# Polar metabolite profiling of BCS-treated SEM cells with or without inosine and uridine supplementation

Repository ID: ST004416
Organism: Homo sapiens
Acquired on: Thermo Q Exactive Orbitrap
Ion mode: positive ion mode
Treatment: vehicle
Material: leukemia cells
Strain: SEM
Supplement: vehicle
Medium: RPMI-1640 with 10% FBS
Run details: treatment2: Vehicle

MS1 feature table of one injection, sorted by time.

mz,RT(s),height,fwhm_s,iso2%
326.280,6,9.4e4,18,-
338.362,8,2.3e5,7,-
404.121,8,9.4e4,14,-
420.116,8,9.1e4,23,-
221.096,8,8.8e4,12,-
285.298,9,9.0e4,8,-
216.159,9,8.7e4,8,-
319.078,10,1.6e5,19,-
593.598,10,8.2e4,7,-
239.106,10,8.0e4,11,-
341.351,12,7.6e4,7,-
139.075,12,6.9e4,28,-
311.179,13,4.4e5,23,-
403.118,13,2.8e5,21,-
271.115,13,1.5e5,24,-
421.129,13,1.4e5,23,-
252.102,13,1.0e5,17,-
336.105,14,1.5e5,25,-
170.096,14,1.3e5,99,-
147.055,14,9.4e4,54,-
120.065,14,8.7e4,93,-
85.076,15,4.9e5,7,-
98.071,15,4.0e5,7,-
101.071,15,3.0e5,5,-
140.082,15,2.9e5,7,-
137.082,15,2.8e5,17,-
73.076,15,2.0e5,10,-
138.066,15,1.8e5,20,-
284.082,15,1.6e5,20,-
195.186,15,1.4e5,19,-
113.071,15,1.4e5,19,-
152.082,15,1.3e5,14,-
154.097,15,1.3e5,14,-
166.097,15,1.2e5,11,-
90.091,15,6.1e4,46,-
271.106,18,2.5e5,23,-
751.409,18,1.1e5,41,-
752.404,18,1.1e5,38,-
269.113,18,9.1e4,13,-
565.566,18,7.1e4,87,-
167.154,19,1.7e5,18,-
153.139,19,7.9e4,12,-
434.311,19,7.5e4,87,-
271.095,20,6.8e5,28,-
299.073,20,1.3e5,42,-
223.217,20,8.1e4,14,-
114.066,21,6.4e4,7,-
680.431,22,6.9e4,23,-
281.247,22,4.7e4,6,-
175.119,22,4.2e4,10,-
448.363,24,6.2e4,86,-
331.340,24,4.9e4,29,-
322.910,24,4.6e4,8,-
112.076,25,7.7e4,87,-
227.200,25,5.1e4,8,-
156.081,26,2.1e5,22,-
269.087,26,8.2e4,23,-
112.039,26,7.9e4,71,-
125.096,26,6.5e4,13,-
253.216,26,6.5e4,91,-
416.264,26,5.4e4,42,-
330.336,27,2.4e5,48,-
475.414,27,9.6e4,96,-
184.112,27,8.8e4,20,-
550.510,27,6.9e4,87,-
258.206,27,6.0e4,7,-
753.406,27,5.6e4,17,-
145.076,28,2.2e5,20,-
268.087,28,6.5e4,16,-
179.107,28,6.3e4,17,-
647.401,30,1.0e5,70,-
489.361,30,6.7e4,91,-
437.373,30,6.1e4,61,-
147.117,30,5.2e4,10,-
246.242,31,3.6e5,24,-
367.132,31,7.4e4,31,-
253.180,31,4.5e4,8,-
120.044,32,7.7e4,83,-
93.021,32,7.3e4,28,-
133.079,32,5.8e4,23,-
368.167,32,5.8e4,8,-
283.190,32,4.8e4,13,-
85.076,33,5.9e5,10,-
218.211,33,2.6e5,22,-
620.491,33,1.4e5,97,-
275.258,33,7.7e4,84,-
230.202,33,6.1e4,36,-
277.179,33,5.3e4,10,-
358.367,34,5.1e5,73,-
72.162,36,8.2e4,94,-
576.534,36,6.3e4,12,-
130.086,36,6.3e4,18,-
537.536,36,6.1e4,66,-
72.050,37,4.2e5,103,-
619.441,37,7.6e4,91,-
686.437,37,6.1e4,24,-
398.178,37,5.4e4,41,-
211.133,37,5.2e4,29,-
247.246,38,6.9e4,12,-
449.337,38,5.3e4,7,-
114.066,38,5.1e4,16,-
308.294,39,5.3e4,14,-
254.121,39,4.2e4,10,-
263.081,40,1.6e5,45,-
184.133,40,7.0e4,66,-
438.220,40,6.1e4,45,-
288.253,40,5.4e4,16,-
154.086,40,4.7e4,33,-
161.132,40,4.6e4,7,-
162.091,40,4.2e4,6,-
318.300,42,6.0e4,10,-
370.279,42,5.0e4,16,-
152.034,43,5.6e4,42,-
747.570,43,5.4e4,36,-
295.153,44,6.4e4,12,-
383.399,44,5.3e4,13,-
223.096,44,5.2e4,11,-
372.318,44,4.4e4,11,-
149.132,44,4.2e4,8,-
625.446,45,4.8e4,11,-
522.252,46,7.8e4,88,-
476.328,46,4.8e4,11,-
123.117,48,5.7e4,16,-
214.144,48,3.9e4,17,-
312.253,49,5.3e4,24,-
556.441,49,5.2e4,20,-
398.373,49,4.7e4,11,-
586.540,49,4.5e4,12,-
322.910,49,4.4e4,12,-
813.682,50,5.8e4,12,-
136.076,50,5.0e4,12,-
169.122,50,4.9e4,16,-
285.290,50,4.8e4,14,-
483.408,50,4.7e4,13,-
191.164,51,7.5e4,62,-
152.107,51,4.0e4,13,-
681.418,52,9.2e4,93,-
193.122,52,6.3e4,25,-
648.518,52,6.2e4,29,-
113.071,52,5.9e4,37,-
277.179,52,5.3e4,14,-
137.071,52,4.2e4,6,-
297.242,54,6.2e4,66,-
229.143,54,5.3e4,13,-
249.185,54,4.4e4,18,-
172.170,55,5.4e4,13,-
227.175,55,5.2e4,21,-
243.206,56,6.6e4,34,-
255.159,56,5.0e4,13,-
228.159,56,4.9e4,7,-
161.132,56,4.9e4,10,-
440.943,57,6.6e4,71,-
680.432,57,6.0e4,45,-
144.927,57,5.3e4,33,-
676.677,57,4.6e4,11,-
127.112,58,5.7e4,59,-
71.939,60,8.2e5,12,-
258.206,60,6.5e4,68,-
301.089,60,6.3e4,55,-
179.143,60,6.2e4,55,-
245.138,60,5.6e4,11,-
244.933,60,5.0e4,23,-
477.368,60,4.8e4,24,-
272.185,61,7.0e4,78,-
133.079,61,5.6e4,49,-
225.148,61,4.8e4,11,-
294.206,61,4.5e4,22,-
85.076,62,6.4e5,6,-
103.087,62,2.1e5,6,-
98.071,62,1.9e5,6,-
73.076,62,1.4e5,8,-
119.082,62,1.3e5,14,-
122.071,62,1.1e5,6,-
125.082,62,8.7e4,10,-
138.055,62,7.2e4,88,-
110.071,62,6.9e4,18,-
128.082,62,6.6e4,8,-
298.127,62,5.1e4,12,-
338.157,62,5.1e4,28,-
366.321,62,5.1e4,21,-
283.190,62,5.0e4,17,-
300.216,62,4.8e4,13,-
398.178,63,4.6e4,8,-
158.081,63,4.2e4,8,-
90.091,65,5.1e4,20,-
228.123,65,4.4e4,11,-
254.121,66,5.5e4,14,-
71.085,66,5.2e4,20,-
151.021,66,4.7e4,13,-
368.263,67,7.9e4,88,-
216.159,67,7.1e4,72,-
243.206,67,4.6e4,6,-
151.112,68,4.8e4,14,-
306.300,69,5.5e4,58,-
194.162,69,5.3e4,31,-
336.311,71,7.5e4,81,-
512.415,71,7.1e4,86,-
647.530,71,4.4e4,16,-
281.247,71,4.1e4,12,-
258.170,72,6.4e4,68,-
